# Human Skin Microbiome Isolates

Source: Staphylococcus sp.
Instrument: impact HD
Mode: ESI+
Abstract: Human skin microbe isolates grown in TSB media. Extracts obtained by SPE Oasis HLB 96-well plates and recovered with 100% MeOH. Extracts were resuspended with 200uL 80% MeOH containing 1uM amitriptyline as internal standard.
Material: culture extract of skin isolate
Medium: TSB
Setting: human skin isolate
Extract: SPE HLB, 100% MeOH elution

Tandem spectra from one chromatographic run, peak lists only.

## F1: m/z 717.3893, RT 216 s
MODERATE (5-30%) | 169.1124,189.0677,197.1098,246.1017,292.1176,310.1290,342.1720,381.2063,382.2097,410.2056,455.2610,472.2885,480.2782,509.2766,555.3295,584.3264,607.3447,682.3932
MAJOR (>30%) | 245.0985,409.2022,508.2737,583.3234

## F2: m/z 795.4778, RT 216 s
MODERATE (5-30%) | 169.1125,199.0886,209.0745,308.1497,324.2180,360.1840,421.2378,566.3188
MAJOR (>30%) | 86.0654,183.1293,189.0671,211.1265,227.0863,231.1542,280.1533,326.1610,393.2418,439.2495,441.3025,478.2624,680.3944,795.4783

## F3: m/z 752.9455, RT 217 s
MINOR (<5%) | 70.0316,126.0293,183.1295,195.0943,197.1099,211.1271,308.1859,362.1893,409.2383,459.2556,523.8131,537.3017,620.3409,638.3521,639.3546,650.3891,733.4261
MODERATE (5-30%) | 264.1287,361.1866,751.4382
MAJOR (>30%) | 263.1254,360.1834

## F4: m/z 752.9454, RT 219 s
MINOR (<5%) | 70.0319,126.0294,183.1292,195.0942,197.1096,211.1271,296.1848,308.1859,362.1886,409.2394,459.2557,537.3010,620.3410,638.3521,639.3540,650.3885,733.4271
MODERATE (5-30%) | 264.1289,361.1865,751.4379
MAJOR (>30%) | 263.1255,360.1834

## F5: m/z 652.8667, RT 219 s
MODERATE (5-30%) | 197.1098,226.1026,227.0862,245.1054,292.1174,410.2051,427.2652,456.2638,472.2881,480.2776,509.2765,584.3254,607.3450
MAJOR (>30%) | 116.0437,169.1124,310.1291,342.1721,381.2058,409.2017,455.2611,508.2733,583.3232

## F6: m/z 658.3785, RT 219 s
MODERATE (5-30%) | 70.0319,120.0545,169.1125,183.1291,195.0942,211.1265,217.1171,246.1021,308.1866,342.1716,343.1749,358.2043,427.2654,455.2596,456.2639,472.2877,486.2676,555.3287,584.3266,638.3538
MAJOR (>30%) | 245.0988,583.3230

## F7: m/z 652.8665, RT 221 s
MODERATE (5-30%) | 120.0543,197.1095,226.1024,227.0866,245.1022,292.1176,296.1856,410.2051,427.2648,480.2766,509.2765,584.3268,607.3461
MAJOR (>30%) | 116.0435,169.1121,310.1286,342.1714,381.2060,409.2019,455.2607,508.2736,583.3230

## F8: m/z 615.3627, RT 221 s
MODERATE (5-30%) | 169.1120,183.1288,195.0940,197.1101,226.1024,308.1857,314.1752,343.1756,472.2878,584.3251
MAJOR (>30%) | 70.0315,86.0652,116.0436,120.0542,211.1268,217.1167,227.0866,245.1136,342.1721,427.2641,455.2599,583.3232

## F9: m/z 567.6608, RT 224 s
MODERATE (5-30%) | 70.0319,118.0595,170.1152,183.1297,197.1098,211.1265,241.0668,388.7368,404.7196,410.2038,438.2010,461.2646,496.8009,510.7996,511.3021,550.2839
MAJOR (>30%) | 86.0658,169.1123,231.1542,338.1248,409.2015,437.1979

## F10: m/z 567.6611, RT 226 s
MODERATE (5-30%) | 70.0317,118.0601,170.1154,183.1296,197.1102,211.1267,231.1543,241.0662,339.1293,404.7200,410.2060,438.2008,461.2644,496.8011,510.8002,511.3011,550.2827
MAJOR (>30%) | 86.0655,169.1125,338.1254,409.2013,437.1977

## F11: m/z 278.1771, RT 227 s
MODERATE (5-30%) | 115.0270,129.0446,141.0455,178.0572,192.0719,193.0810,206.0859,217.0841,219.0951,234.1197,278.1769
MAJOR (>30%) | 91.0241,105.0416,117.0431,155.0629,179.0646,191.0662,203.0673,204.0744,205.0827,218.0917,233.1167

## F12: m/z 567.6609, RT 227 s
MODERATE (5-30%) | 70.0318,118.0591,155.0585,170.1153,183.1292,213.0691,231.1544,241.0655,263.1251,404.7167,409.2003,410.2058,438.2007,496.8004,510.7993,511.3024,550.2834
MAJOR (>30%) | 86.0656,169.1121,197.1101,338.1252,437.1973

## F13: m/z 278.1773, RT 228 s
MODERATE (5-30%) | 115.0274,129.0445,141.0457,178.0570,192.0720,193.0814,217.0842,219.0958,234.1196,251.0666
MAJOR (>30%) | 91.0240,105.0416,117.0431,155.0629,179.0648,191.0663,203.0675,204.0748,205.0826,218.0921,233.1166,278.1773

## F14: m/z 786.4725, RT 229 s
MODERATE (5-30%) | 70.0316,232.1572,280.1526,308.1504,324.2173,360.1832,442.3046,552.3201,566.3187,566.8185,614.8442,615.3444,671.3885,671.8889
MAJOR (>30%) | 86.0654,183.1295,211.1265,231.1545,393.2426,421.2385,441.3024,478.2616

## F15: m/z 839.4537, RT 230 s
MODERATE (5-30%) | 169.1124,227.0864,263.1276,296.1848,310.1290,340.1773,342.1727,382.2085,410.2045,455.2599,480.2779,489.2339,490.2374,509.2770,584.3259,608.3475,809.4223
MAJOR (>30%) | 381.2057,409.2019,508.2736,583.3226,607.3443

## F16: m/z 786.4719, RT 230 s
MODERATE (5-30%) | 169.1120,171.0552,227.0880,324.2166,421.2403,566.3168,614.8444,783.4000
MAJOR (>30%) | 70.0316,86.0653,120.0551,183.1288,189.0679,211.1272,229.1387,231.1540,263.1255,280.1530,360.1834,393.2433,441.3014,478.2625

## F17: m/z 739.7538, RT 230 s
MODERATE (5-30%) | 70.0322,120.0543,183.1300,199.0890,211.1265,245.1135,340.1791,342.1729,424.7422,472.2888,523.8134,638.3507,733.4242
MAJOR (>30%) | 86.0656,150.0352,189.0674,227.0866,263.1275,455.2610,489.2348,583.3235,584.3239

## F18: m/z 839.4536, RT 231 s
MODERATE (5-30%) | 169.1121,197.1103,227.0865,263.1278,296.1841,310.1284,340.1773,342.1709,410.2055,455.2607,480.2776,489.2343,490.2370,509.2761,584.3259,608.3464,809.4208
MAJOR (>30%) | 381.2061,409.2021,508.2733,583.3231,607.3437

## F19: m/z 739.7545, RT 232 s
MODERATE (5-30%) | 70.0316,120.0544,169.1127,183.1295,199.0891,211.1264,229.1387,245.1132,340.1767,424.7426,472.2894,523.8117
MAJOR (>30%) | 86.0652,150.0354,189.0676,227.0863,263.1272,342.1724,455.2601,489.2347,583.3224,584.3261

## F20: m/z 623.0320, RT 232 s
MINOR (<5%) | 171.0555,287.9355,290.9154,291.9268,353.9466,395.9576,478.9839
MODERATE (5-30%) | 189.0673,289.9301,331.9436,351.9516,393.9637,413.9710,415.9651,455.9831,457.9792,475.9895,541.0071
MAJOR (>30%) | 477.9856,540.0038,558.0147,623.0317

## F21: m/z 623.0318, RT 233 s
MINOR (<5%) | 86.0289,287.9352,290.9149,291.9268,353.9453,373.9566,395.9594
MODERATE (5-30%) | 189.0678,289.9310,331.9427,351.9510,393.9638,413.9705,415.9649,455.9821,457.9783,475.9897,541.0058
MAJOR (>30%) | 477.9851,540.0035,558.0150,623.0314

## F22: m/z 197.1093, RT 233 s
MODERATE (5-30%) | 72.0476,83.9824,91.0236,92.9912,98.9463,100.0468,124.9930,126.0521,137.0448,151.1022,153.0422,155.0591,170.1132,180.0798,195.0946,197.1104
MAJOR (>30%) | 70.0317,98.0301,124.0860,141.1147,154.0510,169.1109

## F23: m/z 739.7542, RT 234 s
MODERATE (5-30%) | 70.0316,129.0767,155.0598,169.1115,171.0549,190.0706,211.1275,217.1165,229.1378,245.1121,622.0294,719.3676
MAJOR (>30%) | 86.0654,120.0547,183.1279,189.0665,227.0864,263.1268,583.3244,718.3653,718.8640,736.4087

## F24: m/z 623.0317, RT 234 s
MINOR (<5%) | 290.9152,291.9262,373.9561,395.9602,478.9781
MODERATE (5-30%) | 189.0669,269.9238,289.9310,331.9437,351.9516,353.9472,393.9635,413.9701,415.9666,455.9824,457.9798,475.9901,541.0068
MAJOR (>30%) | 477.9852,540.0038,558.0140,623.0311

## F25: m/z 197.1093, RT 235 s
MINOR (<5%) | 132.9334
MODERATE (5-30%) | 72.0479,98.9449,100.0470,111.9993,124.9938,125.0873,126.0546,127.0568,130.9750,135.0632,136.9956,141.1155,153.0445,155.0511,180.0840
MAJOR (>30%) | 70.0317,98.0312,124.0859,154.0509,169.1125,197.1091

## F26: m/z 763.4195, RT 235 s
MODERATE (5-30%) | 70.0314,86.0290,86.0651,115.0602,120.0542,129.0771,143.0941,155.0606,169.1114,171.0557,183.1279,188.0826,190.0696,197.1090,211.1262,229.1378,263.1246,360.1817,488.2451,601.3323,760.4001
MAJOR (>30%) | 189.0677

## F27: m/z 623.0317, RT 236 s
MINOR (<5%) | 287.9349,291.9267,329.9482,353.9467,373.9567,395.9594
MODERATE (5-30%) | 189.0674,269.9232,289.9311,331.9440,351.9517,393.9637,413.9703,415.9662,455.9835,457.9797,475.9896,541.0056
MAJOR (>30%) | 477.9848,540.0037,558.0150,623.0311

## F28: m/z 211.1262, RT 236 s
MODERATE (5-30%) | 72.0103,86.0663,114.0647,121.0069,126.0526,127.0603,134.9969,137.0465,153.0420,155.0551,155.1315,166.0987,167.0534,185.0553,194.0962,209.1115
MAJOR (>30%) | 70.0310,98.0305,138.1038,154.0507,183.1298,211.1257

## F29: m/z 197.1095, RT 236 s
MINOR (<5%) | 83.9836,91.0247,100.0465,109.0491,111.9961,125.0470,135.0687,137.0450,195.0946
MODERATE (5-30%) | 72.0482,98.9463,116.9569,141.1118,153.0418,155.0555,169.1118,180.0817
MAJOR (>30%) | 70.0308,98.0306,124.0867,154.0506,197.1093

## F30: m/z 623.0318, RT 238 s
MINOR (<5%) | 290.9157,291.9259,373.9571,395.9593
MODERATE (5-30%) | 189.0675,269.9239,289.9313,329.9472,331.9446,351.9512,353.9470,393.9636,413.9702,415.9663,455.9832,457.9781,475.9893,541.0070
MAJOR (>30%) | 477.9853,540.0040,558.0152,623.0312

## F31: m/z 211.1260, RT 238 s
MODERATE (5-30%) | 82.0339,86.0653,104.9820,112.0000,123.0644,127.0606,130.9751,137.0479,140.0251,153.0456,155.0580,155.1306,166.0991,185.0482,194.1004
MAJOR (>30%) | 70.0315,98.0314,114.0630,138.1033,154.0507,183.1288,211.1259

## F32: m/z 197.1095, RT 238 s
MINOR (<5%) | 71.0361,124.9924,125.0452,152.0828,181.0594
MODERATE (5-30%) | 72.0467,98.9472,100.0466,110.0324,116.9587,125.0882,126.0514,135.0641,141.1142,153.0436,195.0916
MAJOR (>30%) | 70.0318,98.0303,124.0861,154.0506,169.1116,197.1091

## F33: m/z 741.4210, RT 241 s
MINOR (<5%) | 86.0656,129.0763,155.0587,183.1289,211.1266,263.1244,382.1599,441.2998,466.2469,606.3245,622.0309
MODERATE (5-30%) | 227.1017,231.1543,256.1019,284.0986,381.1555,465.2453,493.2404,494.2440
MAJOR (>30%) | 255.0986,283.0951,380.1526

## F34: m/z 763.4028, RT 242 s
MODERATE (5-30%) | 70.0315,86.0656,120.0543,127.0602,129.0774,136.0507,171.0557,189.0674,211.1273,226.1007,244.1137,263.1263,360.1840,463.2852,464.2887,618.3265,646.3215,664.3334,665.3384,745.3944,746.3984
MAJOR (>30%) | 763.4031

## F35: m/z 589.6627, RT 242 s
MODERATE (5-30%) | 72.0472,110.0433,136.0524,143.0935,159.0896,171.0552,215.0851,226.1402,244.1158,412.2869
MAJOR (>30%) | 70.0320,86.0653,120.0542,129.0768,166.0652,169.1121,186.1045,189.0680,229.1042,263.1236,299.1974,328.1777

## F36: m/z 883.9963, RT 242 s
MODERATE (5-30%) | 129.0769,166.0652,186.1039,189.0672,223.0902,229.1008,263.1261,299.1958,329.1767,556.2924,669.3823,700.3564,781.4626,799.4246,883.9962
MAJOR (>30%) | 86.0655,120.0538,215.0850,328.1770,370.1674,427.2508,668.3793

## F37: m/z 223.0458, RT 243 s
MINOR (<5%) | 73.0154,91.0287,98.9454,111.9991,132.9899,164.9647,166.9992,180.9607,192.9785
MODERATE (5-30%) | 130.9769,148.9898,151.0021,169.0128,189.0031,191.9813,196.9582,208.0146,209.9942,210.9915
MAJOR (>30%) | 190.9821,207.0146,208.9938

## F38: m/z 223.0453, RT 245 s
MODERATE (5-30%) | 112.9635,117.0406,130.0376,130.9752,148.9881,150.9993,164.9649,169.0131,189.0055,191.9811,194.9783,208.0125,209.9958,210.9959,214.9699
MAJOR (>30%) | 190.9816,207.0137,208.9942

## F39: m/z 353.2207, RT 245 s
MODERATE (5-30%) | 98.0317,110.0434,120.0564,129.0761,130.9754,143.0649,148.9874,161.0762,175.0946,179.0866,185.1122,188.0629,193.0764,203.0869,204.0938,235.1523,260.1610,270.1737,335.2073
MAJOR (>30%) | 259.1548,351.2036,353.2203

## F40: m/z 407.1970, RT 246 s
MINOR (<5%) | 70.0314,84.0495,86.0650,110.0449,120.0548,129.0758,130.9749,136.0504,169.1136,197.1120,211.1285,226.1403,231.1064,281.0772,308.1107,309.0798,350.1300,352.1349,405.2338
MODERATE (5-30%) | 263.0688,351.1322
MAJOR (>30%) | 407.1966

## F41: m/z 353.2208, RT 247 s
MODERATE (5-30%) | 70.0312,86.0658,91.0259,110.0440,117.0375,119.0595,130.9775,147.0227,159.0945,183.0556,185.1094,203.0898,208.0924,209.0956,221.1021,254.1044,259.1543,270.1718,335.1781,335.2094
MAJOR (>30%) | 351.2040,353.2202

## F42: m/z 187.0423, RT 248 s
MINOR (<5%) | 68.9995,86.0656,102.9937,113.0318,125.9712,140.0188
MODERATE (5-30%) | 98.9466,100.9616,112.0015,112.9638,118.9747,121.0078,130.9773,144.9925,148.9874,163.0041,164.9830,181.0168
MAJOR (>30%) | 124.9649,142.9770,160.9894,179.0022

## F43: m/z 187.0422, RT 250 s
MINOR (<5%) | 86.0653,102.9953,161.9917
MODERATE (5-30%) | 98.9447,100.9620,112.0001,112.9640,121.0057,130.9763,140.0173,144.9944,148.9909,163.0063,166.9996,180.0039,181.0199
MAJOR (>30%) | 124.9654,142.9780,160.9912,179.0031

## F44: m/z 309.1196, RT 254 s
MODERATE (5-30%) | 81.0379,84.0486,95.0553,98.9471,105.0402,110.0433,112.0016,115.0091,121.0006,125.0672,130.9761,135.0922,148.9891,151.0901,159.0619,167.0005,169.0826,188.0953,226.1050,247.1882,307.1347
MAJOR (>30%) | 309.1194

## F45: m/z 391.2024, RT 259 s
MINOR (<5%) | 70.0314,110.0415,111.9998,129.0753,147.0925,155.0553,198.1084,211.1245,292.1280,341.1926
MODERATE (5-30%) | 130.9764,197.1099,389.2122
MAJOR (>30%) | 391.2016

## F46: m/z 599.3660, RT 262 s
MINOR (<5%) | 70.0315,84.0490,85.0693,86.0670,109.0738,115.0587,120.0548,127.0614,130.9777,136.0505,143.0573,151.1244,171.0556,243.2167,264.1237,284.0754,301.2512,599.3636
MODERATE (5-30%) | 129.0752,300.2494,301.1027
MAJOR (>30%) | 299.2462

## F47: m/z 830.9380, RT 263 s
MODERATE (5-30%) | 86.0648,171.0551,188.0501,205.0786,258.0931,334.1874,341.1736,385.2047,399.1275,418.1424,502.2276,531.2296,643.3125,644.3160,660.3694,717.3896
MAJOR (>30%) | 129.0763,231.0626,302.1056,333.1830,417.1376,530.2255

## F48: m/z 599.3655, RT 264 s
MINOR (<5%) | 115.0590,116.0434,120.0527,171.0566,186.0970,226.1387,244.1141,245.1093,266.0714,375.1464
MODERATE (5-30%) | 70.0313,84.0496,86.0656,129.0766,136.0517,243.2177,263.1246,300.2490,301.1041,301.2527,599.3644
MAJOR (>30%) | 299.2454

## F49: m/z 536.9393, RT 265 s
MODERATE (5-30%) | 70.0312,84.0498,86.0658,110.0429,116.0438,136.0499,155.0579,166.0668,169.1116,181.0762,183.1305,197.1095,217.1167,226.1377,240.1192,326.1606,389.1820,534.3830
MAJOR (>30%) | 120.0535,129.0763,263.1243,264.1271

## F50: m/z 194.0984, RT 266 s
MINOR (<5%) | 92.9904,169.0741
MODERATE (5-30%) | 70.0312,72.0478,100.0456,105.0422,111.9988,124.0849,126.0535,137.0468,141.1142,150.0314,152.0432,153.0428,166.0630,169.1122,179.0734,194.0978
MAJOR (>30%) | 98.0312,134.0352,151.0400,154.0507

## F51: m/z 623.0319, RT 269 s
MINOR (<5%) | 125.9658,269.9224,287.9355,290.9150,291.9274,333.9399,353.9462,395.9592
MODERATE (5-30%) | 289.9311,331.9436,351.9511,393.9634,413.9704,415.9661,455.9828,457.9780,475.9897,541.0068
MAJOR (>30%) | 477.9853,540.0038,558.0148,623.0315

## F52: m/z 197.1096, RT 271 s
MINOR (<5%) | 109.0600,126.0512,130.9767,135.0610
MODERATE (5-30%) | 72.0478,98.9460,99.0347,100.0479,127.0609,137.0457,141.1149,152.0832,153.0431,155.0542,180.0802,195.0959
MAJOR (>30%) | 70.0316,98.0308,124.0855,154.0517,169.1110,197.1091

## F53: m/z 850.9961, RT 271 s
MODERATE (5-30%) | 70.0311,86.0669,120.0531,155.0582,211.1261,232.1580,263.1268,324.2164,338.1273,341.1718,360.1785,438.1985,607.3071,711.3954,847.8988
MAJOR (>30%) | 169.1127,183.1298,231.1538,409.1996,437.1981,441.3042,550.2862

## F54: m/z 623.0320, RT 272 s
MINOR (<5%) | 125.9656,287.9340,290.9148,329.9472,373.9574,395.9615,478.9841
MODERATE (5-30%) | 289.9317,331.9429,351.9507,353.9476,393.9630,413.9704,415.9659,455.9828,457.9777,475.9893,541.0052
MAJOR (>30%) | 477.9846,540.0037,558.0152,623.0316

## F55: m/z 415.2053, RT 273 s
MINOR (<5%) | 103.0258,104.0324,105.0401,108.0611,115.0263,117.0415,129.0299,130.9753,133.0390,136.0558
MODERATE (5-30%) | 91.0238,107.0572,120.0620,135.0553
MAJOR (>30%) | 119.0589

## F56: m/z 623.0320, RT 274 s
MINOR (<5%) | 269.9236,287.9352,290.9149,395.9598
MODERATE (5-30%) | 289.9312,331.9430,351.9509,353.9468,393.9634,413.9704,415.9675,455.9824,457.9771,475.9894,541.0058
MAJOR (>30%) | 477.9853,540.0038,558.0147,623.0312

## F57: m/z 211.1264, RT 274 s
MODERATE (5-30%) | 72.0111,86.0660,95.0548,110.0313,112.9633,121.0082,127.0572,130.9756,137.0513,148.9895,153.0436,155.1329,166.1005,194.1001,197.1083
MAJOR (>30%) | 70.0312,98.0305,114.0651,138.1035,154.0505,183.1290,211.1268

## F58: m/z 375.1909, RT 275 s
MINOR (<5%) | 126.9952,138.9965,149.0726,154.9932,194.0568,212.0651,287.0978,303.1249,315.1310,320.1283,345.1631
MODERATE (5-30%) | 179.0323,195.0646,211.0610,302.1217,319.1253,344.1664,359.1904,360.1873
MAJOR (>30%) | 343.1633,358.1874,375.1905

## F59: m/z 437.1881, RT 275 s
MINOR (<5%) | 70.0313,110.0462,119.0576,129.0774,136.0537,148.9880,152.0388,183.1295,203.1599,226.1410,229.1373,303.1079,304.1112,326.1994,375.1906,416.1863,421.1710,435.2651
MODERATE (5-30%) | 397.1735,398.1769,415.1839
MAJOR (>30%) | 437.1873

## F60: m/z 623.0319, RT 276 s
MINOR (<5%) | 125.9655,269.9227,353.9459,395.9590
MODERATE (5-30%) | 289.9315,331.9437,351.9511,393.9632,413.9691,415.9653,455.9826,457.9768,475.9889,541.0067
MAJOR (>30%) | 477.9853,540.0034,558.0144,623.0311

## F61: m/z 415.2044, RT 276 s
MINOR (<5%) | 115.0268,119.0211,130.0808,136.0544,169.0775,171.0586,211.1266,226.1370,413.2785
MODERATE (5-30%) | 70.0326,84.0484,91.0238,107.0579,110.0436,120.0593,129.0771,130.0244,130.9770,135.0559,148.9882,155.0605
MAJOR (>30%) | 119.0592

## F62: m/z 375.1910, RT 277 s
MINOR (<5%) | 126.9952,138.9972,149.0729,180.0366,194.0580,195.0647,212.0641,287.0988,315.1310,320.1281,345.1642
MODERATE (5-30%) | 154.9933,179.0324,211.0606,302.1227,319.1251,344.1665,360.1872
MAJOR (>30%) | 343.1632,358.1873,359.1905,375.1904

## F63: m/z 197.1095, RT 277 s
MINOR (<5%) | 99.0359,125.0460,130.9774,181.0831
MODERATE (5-30%) | 65.0058,70.0321,72.0472,95.0195,100.0482,121.0017,126.0525,137.0457,141.1146,149.0366,152.0837,153.0434,180.0804
MAJOR (>30%) | 98.0310,124.0857,154.0505,169.1113,197.1087
